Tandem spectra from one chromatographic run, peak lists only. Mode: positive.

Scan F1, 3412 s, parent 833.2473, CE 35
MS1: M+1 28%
(271.085 676)
(433.115 86)
(519.211 1000)
(567.383 32)
(585.352 62)
(814.420 46)
(815.344 45)

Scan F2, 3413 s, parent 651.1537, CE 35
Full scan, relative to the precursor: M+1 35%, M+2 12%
(271.109 1000)
(433.139 53)
(519.247 612)
(565.244 45)

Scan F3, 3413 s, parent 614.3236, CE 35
(307.368 41)
(404.260 148)
(435.362 117)
(436.198 155)
(449.338 67)
(467.275 332)
(483.492 61)
(484.315 49)
(485.273 86)
(539.046 73)
(549.581 85)
(553.421 45)
(564.325 370)
(576.406 41)
(578.445 47)
(582.393 146)
(595.769 206)
(596.396 1000)

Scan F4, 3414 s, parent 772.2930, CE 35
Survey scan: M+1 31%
(271.195 33)
(308.155 30)
(575.339 81)
(589.365 33)
(593.279 217)
(607.228 96)
(611.174 107)
(625.281 388)
(636.367 245)
(643.332 230)
(697.367 96)
(718.481 132)
(722.282 242)
(735.780 64)
(736.426 231)
(740.336 337)
(754.287 1000)

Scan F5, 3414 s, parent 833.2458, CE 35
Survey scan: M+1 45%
(271.177 642)
(433.075 68)
(519.221 1000)
(585.239 66)
(814.444 33)

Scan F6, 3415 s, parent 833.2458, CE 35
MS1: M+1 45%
(271.121 569)
(272.217 62)
(433.124 72)
(519.182 1000)
(520.212 180)
(585.247 52)

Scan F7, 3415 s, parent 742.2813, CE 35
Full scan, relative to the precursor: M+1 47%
(449.196 31)
(577.481 35)
(594.668 94)
(595.443 518)
(612.346 99)
(613.399 144)
(649.416 34)
(667.421 45)
(723.384 110)
(724.362 1000)

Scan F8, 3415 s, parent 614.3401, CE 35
(404.304 232)
(435.129 88)
(436.389 125)
(467.213 220)
(485.233 113)
(521.467 81)
(538.632 66)
(539.474 111)
(540.866 52)
(549.624 64)
(564.225 338)
(569.432 58)
(578.517 96)
(582.362 267)
(595.332 91)
(596.475 1000)
(597.393 79)
(606.121 53)

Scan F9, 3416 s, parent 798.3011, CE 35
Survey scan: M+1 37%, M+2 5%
(259.122 59)
(275.181 51)
(343.285 66)
(377.158 42)
(453.338 49)
(489.334 69)
(507.421 52)
(548.446 44)
(576.284 198)
(594.314 74)
(633.372 107)
(634.438 67)
(651.373 1000)
(669.229 296)
(705.398 73)
(723.514 81)
(762.385 95)
(780.367 802)

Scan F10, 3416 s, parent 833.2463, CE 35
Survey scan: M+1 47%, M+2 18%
(271.118 600)
(272.181 82)
(433.126 72)
(519.179 1000)
(520.251 179)
(585.292 64)

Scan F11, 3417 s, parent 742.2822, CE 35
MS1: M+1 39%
(492.359 33)
(594.263 45)
(595.303 462)
(612.344 95)
(613.396 121)
(649.392 51)
(666.355 31)
(667.404 35)
(724.285 1000)

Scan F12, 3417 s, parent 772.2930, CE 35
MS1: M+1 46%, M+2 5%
(271.059 267)
(433.189 158)
(593.329 245)
(611.248 135)
(625.319 529)
(626.331 372)
(636.388 258)
(637.382 191)
(643.259 212)
(644.297 189)
(722.345 243)
(723.388 249)
(736.304 181)
(737.425 162)
(740.345 270)
(741.329 281)
(754.330 760)
(755.279 1000)

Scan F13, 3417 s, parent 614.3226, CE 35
(313.131 64)
(427.264 49)
(436.264 91)
(441.191 46)
(449.440 76)
(467.261 466)
(485.381 110)
(539.395 188)
(540.343 42)
(555.297 43)
(564.282 324)
(568.198 91)
(576.186 43)
(581.157 44)
(582.217 221)
(587.930 42)
(595.591 323)
(596.378 1000)

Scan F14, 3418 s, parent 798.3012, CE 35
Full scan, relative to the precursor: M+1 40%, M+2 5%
(259.246 54)
(275.144 46)
(343.178 55)
(453.200 42)
(489.343 39)
(491.374 42)
(507.401 56)
(548.465 52)
(576.324 161)
(594.347 73)
(633.377 104)
(634.463 68)
(651.340 1000)
(669.397 273)
(705.513 71)
(723.331 109)
(762.402 111)
(780.350 870)

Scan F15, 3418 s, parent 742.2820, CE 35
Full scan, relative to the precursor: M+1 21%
(492.398 34)
(594.417 59)
(595.316 551)
(612.376 86)
(613.333 135)
(649.295 44)
(667.479 39)
(724.293 1000)

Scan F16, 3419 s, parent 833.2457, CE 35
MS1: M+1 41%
(271.109 563)
(272.195 53)
(433.154 84)
(519.170 1000)
(520.219 123)
(585.298 53)

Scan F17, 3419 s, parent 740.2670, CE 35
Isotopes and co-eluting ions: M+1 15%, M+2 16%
(415.172 32)
(433.298 130)
(443.222 419)
(508.304 121)
(570.319 49)
(575.321 80)
(593.333 458)
(610.825 353)
(611.460 1000)
(647.304 45)
(665.458 406)
(704.455 55)
(721.400 40)
(722.367 353)

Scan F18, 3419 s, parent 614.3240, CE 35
(344.338 53)
(382.210 52)
(383.267 60)
(404.287 140)
(435.170 68)
(449.341 92)
(453.085 66)
(466.976 202)
(477.171 58)
(485.292 255)
(508.259 74)
(539.374 119)
(564.276 343)
(582.469 213)
(595.348 346)
(596.409 1000)
(597.193 54)
(605.485 62)

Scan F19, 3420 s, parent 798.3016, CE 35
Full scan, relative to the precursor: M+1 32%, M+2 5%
(259.287 40)
(275.250 34)
(343.290 66)
(453.297 50)
(489.256 47)
(507.363 44)
(548.412 36)
(576.342 158)
(594.409 69)
(633.453 115)
(634.400 62)
(651.368 1000)
(668.844 125)
(669.522 232)
(705.314 60)
(723.338 86)
(762.423 116)
(780.353 911)

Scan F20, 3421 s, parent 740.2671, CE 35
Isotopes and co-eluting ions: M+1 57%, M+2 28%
(433.138 88)
(443.196 334)
(508.250 110)
(566.340 55)
(570.350 33)
(575.349 46)
(593.317 338)
(611.343 1000)
(647.303 30)
(665.462 382)
(704.327 34)
(721.782 105)
(722.405 313)

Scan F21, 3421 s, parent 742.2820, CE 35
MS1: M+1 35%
(492.303 31)
(595.312 483)
(596.393 348)
(613.421 121)
(614.335 67)
(649.325 34)
(724.366 1000)
(725.347 724)

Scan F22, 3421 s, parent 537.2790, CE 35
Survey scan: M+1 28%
(391.319 160)
(418.351 37)
(419.326 34)
(436.385 39)
(501.267 52)
(502.372 38)
(519.383 1000)
(520.330 199)

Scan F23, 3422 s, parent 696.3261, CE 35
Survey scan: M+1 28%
(272.053 50)
(330.312 77)
(347.292 73)
(361.382 197)
(362.312 718)
(379.342 1000)
(533.542 85)
(548.454 109)
(549.356 52)
(566.336 328)
(567.426 462)
(620.374 44)
(621.235 56)
(631.870 50)
(651.596 58)
(677.466 206)
(678.493 178)
(679.432 42)

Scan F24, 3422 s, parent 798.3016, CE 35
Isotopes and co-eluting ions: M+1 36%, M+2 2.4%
(275.205 53)
(343.263 85)
(489.462 56)
(507.301 51)
(576.310 176)
(577.329 52)
(594.300 79)
(633.394 84)
(634.417 86)
(651.370 1000)
(652.438 348)
(669.285 399)
(670.285 123)
(705.336 64)
(723.341 101)
(762.456 108)
(780.339 917)
(781.438 361)

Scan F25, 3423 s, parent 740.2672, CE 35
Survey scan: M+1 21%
(433.285 115)
(443.174 341)
(465.218 31)
(508.324 112)
(566.408 38)
(570.182 51)
(575.411 43)
(593.352 545)
(610.779 186)
(611.444 1000)
(665.401 406)
(704.476 40)
(721.683 85)
(722.391 484)

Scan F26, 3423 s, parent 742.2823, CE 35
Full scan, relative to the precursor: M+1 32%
(595.285 435)
(596.344 260)
(613.329 95)
(614.333 61)
(649.432 38)
(724.373 1000)
(725.348 591)

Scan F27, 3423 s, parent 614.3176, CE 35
(317.190 90)
(339.380 87)
(381.857 115)
(466.567 107)
(467.422 661)
(485.374 239)
(534.361 82)
(538.311 93)
(539.330 351)
(549.249 98)
(550.200 80)
(564.354 445)
(568.903 87)
(578.097 99)
(581.973 317)
(595.606 844)
(596.438 1000)
(604.895 246)

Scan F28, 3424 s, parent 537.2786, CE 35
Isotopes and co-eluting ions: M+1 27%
(347.385 66)
(391.368 191)
(418.276 33)
(435.922 31)
(501.396 35)
(519.348 1000)
(520.336 178)

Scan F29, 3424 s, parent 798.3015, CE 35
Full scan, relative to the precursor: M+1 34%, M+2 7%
(259.217 52)
(275.291 75)
(343.184 71)
(489.330 69)
(507.302 62)
(576.306 112)
(633.394 104)
(634.442 102)
(651.390 1000)
(652.355 404)
(669.293 363)
(670.341 141)
(705.357 57)
(723.296 79)
(762.391 121)
(763.446 67)
(780.377 869)
(781.455 480)

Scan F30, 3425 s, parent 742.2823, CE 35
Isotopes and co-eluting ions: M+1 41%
(595.272 462)
(596.393 276)
(613.282 114)
(614.332 48)
(649.421 44)
(667.356 33)
(724.344 1000)
(725.402 540)

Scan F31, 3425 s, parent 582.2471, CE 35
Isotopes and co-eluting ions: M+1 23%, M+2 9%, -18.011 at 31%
(275.277 39)
(404.235 100)
(405.420 32)
(409.199 247)
(410.309 51)
(412.200 98)
(421.287 317)
(427.236 444)
(428.285 79)
(435.230 141)
(439.293 33)
(453.287 63)
(507.337 196)
(546.340 46)
(563.601 388)
(564.418 1000)

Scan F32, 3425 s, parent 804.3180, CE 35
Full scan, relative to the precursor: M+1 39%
(607.225 75)
(625.411 153)
(657.245 327)
(668.249 93)
(675.402 56)
(750.444 42)
(754.438 298)
(768.307 76)
(772.309 319)
(786.342 1000)

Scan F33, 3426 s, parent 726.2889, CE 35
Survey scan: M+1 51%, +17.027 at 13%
(419.328 1000)
(453.367 63)
(550.289 48)
(579.355 155)
(596.431 68)
(597.432 91)
(608.320 58)
(651.433 33)
(707.688 67)
(708.584 259)

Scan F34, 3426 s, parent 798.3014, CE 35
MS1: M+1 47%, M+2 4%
(275.191 67)
(343.233 91)
(472.006 57)
(489.237 63)
(576.202 111)
(577.289 96)
(594.341 124)
(633.445 117)
(634.393 180)
(651.320 1000)
(652.366 727)
(669.369 438)
(670.463 229)
(723.462 86)
(762.320 109)
(763.442 96)
(780.412 911)
(781.469 672)

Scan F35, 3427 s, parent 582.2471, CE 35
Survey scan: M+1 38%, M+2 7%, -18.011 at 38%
(404.210 91)
(409.223 167)
(410.241 37)
(412.318 108)
(421.340 262)
(427.185 406)
(428.265 77)
(435.264 114)
(439.267 37)
(453.222 63)
(507.321 171)
(546.377 41)
(563.529 391)
(564.352 1000)

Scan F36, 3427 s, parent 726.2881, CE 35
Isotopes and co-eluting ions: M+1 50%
(301.146 66)
(419.373 1000)
(453.295 35)
(579.362 149)
(596.317 36)
(597.269 76)
(608.434 70)
(708.435 181)

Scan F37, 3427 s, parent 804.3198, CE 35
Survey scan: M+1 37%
(607.327 48)
(621.419 31)
(625.405 94)
(639.187 69)
(643.423 69)
(656.791 120)
(657.502 333)
(668.371 31)
(675.235 53)
(711.313 34)
(729.475 49)
(736.431 30)
(754.329 239)
(768.329 60)
(772.365 311)
(773.048 40)
(773.941 42)
(786.239 1000)

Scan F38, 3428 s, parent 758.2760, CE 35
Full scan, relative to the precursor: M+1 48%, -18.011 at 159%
(281.159 35)
(433.208 43)
(435.361 31)
(584.279 64)
(592.646 44)
(593.385 97)
(610.391 133)
(611.398 489)
(628.211 113)
(629.348 225)
(665.235 42)
(683.323 110)
(722.404 298)
(740.278 1000)

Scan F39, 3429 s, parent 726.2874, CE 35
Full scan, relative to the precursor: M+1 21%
(301.290 53)
(419.303 1000)
(579.365 97)
(597.271 48)
(608.424 72)
(651.360 33)
(707.859 33)
(708.499 89)

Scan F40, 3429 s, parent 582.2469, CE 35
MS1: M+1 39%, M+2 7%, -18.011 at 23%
(320.114 38)
(404.236 129)
(409.210 161)
(410.283 44)
(412.301 115)
(421.380 161)
(427.278 336)
(428.269 57)
(435.281 97)
(453.436 35)
(507.373 133)
(546.362 42)
(563.502 439)
(564.377 1000)

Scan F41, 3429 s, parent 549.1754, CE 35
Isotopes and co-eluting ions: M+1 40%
(317.163 62)
(343.197 114)
(370.310 32)
(395.172 42)
(403.289 134)
(419.363 39)
(487.418 85)
(499.264 58)
(503.469 36)
(505.305 54)
(512.024 31)
(513.245 208)
(516.958 82)
(531.199 1000)
(532.389 99)

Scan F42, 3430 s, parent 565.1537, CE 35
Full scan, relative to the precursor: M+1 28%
(271.080 1000)
(386.416 35)
(403.149 35)
(417.307 287)
(418.278 115)
(433.236 469)
(435.235 141)
(436.229 55)
(489.273 73)
(504.343 84)
(505.399 31)
(520.263 36)
(546.325 80)
(547.389 93)

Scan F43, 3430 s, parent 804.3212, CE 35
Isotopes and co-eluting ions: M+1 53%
(479.152 52)
(625.239 117)
(639.280 118)
(643.478 104)
(654.334 31)
(657.264 413)
(667.883 31)
(675.403 52)
(729.629 77)
(749.229 37)
(754.373 358)
(760.599 67)
(768.105 51)
(772.355 457)
(785.742 64)
(786.371 1000)

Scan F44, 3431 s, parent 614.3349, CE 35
(339.284 76)
(404.221 123)
(435.217 140)
(436.686 62)
(449.317 81)
(452.477 80)
(466.775 78)
(467.396 428)
(468.296 62)
(484.270 93)
(485.324 359)
(511.372 59)
(539.222 267)
(540.798 59)
(564.181 177)
(582.147 243)
(595.364 351)
(596.357 1000)

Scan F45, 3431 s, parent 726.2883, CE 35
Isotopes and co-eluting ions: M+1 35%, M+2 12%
(301.238 55)
(419.278 1000)
(420.412 292)
(579.377 119)
(580.472 50)
(597.138 58)
(608.362 73)

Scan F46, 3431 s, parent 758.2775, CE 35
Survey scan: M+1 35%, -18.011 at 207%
(281.194 39)
(387.416 31)
(584.336 34)
(593.183 123)
(610.247 35)
(611.422 443)
(628.523 45)
(629.393 300)
(683.285 56)
(721.604 42)
(722.447 204)
(740.331 1000)

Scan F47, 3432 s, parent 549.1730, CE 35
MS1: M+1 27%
(233.190 62)
(301.179 45)
(317.136 64)
(323.171 36)
(343.165 67)
(355.261 39)
(369.439 41)
(387.241 40)
(395.127 49)
(401.143 33)
(459.208 41)
(487.263 75)
(499.312 51)
(501.204 39)
(503.291 45)
(513.333 216)
(531.202 1000)
(532.272 80)

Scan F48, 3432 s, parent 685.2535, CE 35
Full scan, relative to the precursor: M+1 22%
(320.111 73)
(337.202 68)
(378.410 72)
(380.325 238)
(389.206 143)
(481.506 87)
(499.332 89)
(538.324 581)
(546.336 72)
(548.164 64)
(555.718 147)
(556.382 395)
(566.284 94)
(610.388 301)
(623.359 239)
(641.447 767)
(653.069 82)
(667.425 1000)

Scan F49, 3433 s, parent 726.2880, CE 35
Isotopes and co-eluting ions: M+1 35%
(301.221 59)
(419.288 1000)
(420.302 233)
(579.271 130)
(580.490 34)
(597.200 71)
(608.359 78)

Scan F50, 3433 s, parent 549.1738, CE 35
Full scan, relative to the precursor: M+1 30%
(187.175 42)
(317.181 67)
(343.078 126)
(377.104 43)
(387.108 45)
(395.268 63)
(403.402 56)
(404.333 46)
(419.261 48)
(487.188 83)
(499.345 53)
(503.149 43)
(505.319 47)
(513.425 200)
(516.820 61)
(531.215 1000)
(532.283 58)
(539.869 47)

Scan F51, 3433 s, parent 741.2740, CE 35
(433.315 75)
(443.306 52)
(465.370 31)
(508.092 38)
(525.172 33)
(575.421 59)
(593.361 467)
(594.354 661)
(611.327 395)
(612.408 442)
(647.444 38)
(665.332 177)
(666.410 78)
(704.383 45)
(705.516 66)
(722.295 1000)
(723.281 755)

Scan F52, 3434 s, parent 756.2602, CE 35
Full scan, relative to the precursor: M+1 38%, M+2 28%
(281.168 77)
(341.075 32)
(433.241 35)
(435.308 31)
(584.465 43)
(593.142 143)
(610.363 116)
(611.442 643)
(628.242 119)
(629.359 183)
(683.349 49)
(696.566 30)
(722.580 144)
(739.734 331)
(740.410 1000)

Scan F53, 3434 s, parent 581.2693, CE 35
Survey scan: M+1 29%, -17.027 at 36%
(333.149 33)
(409.238 454)
(427.297 831)
(452.361 30)
(545.360 108)
(546.276 41)
(562.503 412)
(563.463 1000)
(564.473 44)

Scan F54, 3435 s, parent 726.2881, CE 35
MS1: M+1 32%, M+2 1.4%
(301.200 49)
(419.281 1000)
(420.297 230)
(579.285 116)
(580.334 43)
(597.215 66)
(608.384 76)
(609.386 31)
(651.269 31)

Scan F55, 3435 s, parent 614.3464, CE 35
(339.252 111)
(404.238 113)
(434.786 122)
(435.411 138)
(449.379 124)
(453.225 98)
(467.281 617)
(485.241 146)
(486.740 69)
(530.306 52)
(539.366 254)
(549.362 78)
(564.455 387)
(578.322 97)
(582.137 193)
(595.686 327)
(596.441 1000)
(597.359 74)

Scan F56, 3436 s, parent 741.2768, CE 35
(433.252 68)
(443.210 45)
(491.337 45)
(508.371 41)
(525.351 47)
(570.295 45)
(575.323 39)
(593.350 591)
(594.378 715)
(611.384 420)
(612.367 623)
(647.228 52)
(665.490 165)
(666.568 53)
(697.566 37)
(705.434 60)
(722.314 882)
(723.370 1000)

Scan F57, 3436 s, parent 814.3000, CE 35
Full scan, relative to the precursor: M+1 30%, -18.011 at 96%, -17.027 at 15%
(592.240 99)
(610.314 106)
(667.415 581)
(685.330 480)
(721.468 51)
(739.377 60)
(796.387 1000)

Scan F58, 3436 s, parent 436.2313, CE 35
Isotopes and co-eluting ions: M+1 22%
(271.246 36)
(307.270 36)
(308.135 71)
(335.267 46)
(353.085 570)
(362.779 320)
(371.752 215)
(398.730 66)
(407.162 168)
(417.330 1000)
(418.319 490)
(419.221 51)
(420.339 230)
(427.001 52)
(427.802 31)

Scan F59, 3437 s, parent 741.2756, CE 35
(508.316 37)
(570.240 30)
(575.410 39)
(576.413 37)
(593.307 396)
(594.322 817)
(611.255 365)
(612.389 584)
(647.369 62)
(665.499 107)
(666.538 70)
(696.440 32)
(704.264 39)
(705.430 65)
(722.242 1000)
(723.322 877)

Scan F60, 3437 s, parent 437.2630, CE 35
(308.166 39)
(353.147 46)
(354.087 33)
(362.909 64)
(363.715 54)
(418.352 91)
(420.344 1000)
(421.347 32)
(428.157 44)

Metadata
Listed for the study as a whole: Petroselinum crispum, blank sample
MS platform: LTQ-FT (Thermo Fisher Scientific)
This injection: organism: Petroselinum crispum; cultivar: Paramount; tissue: root
Study: LC-MS analysis of parsley
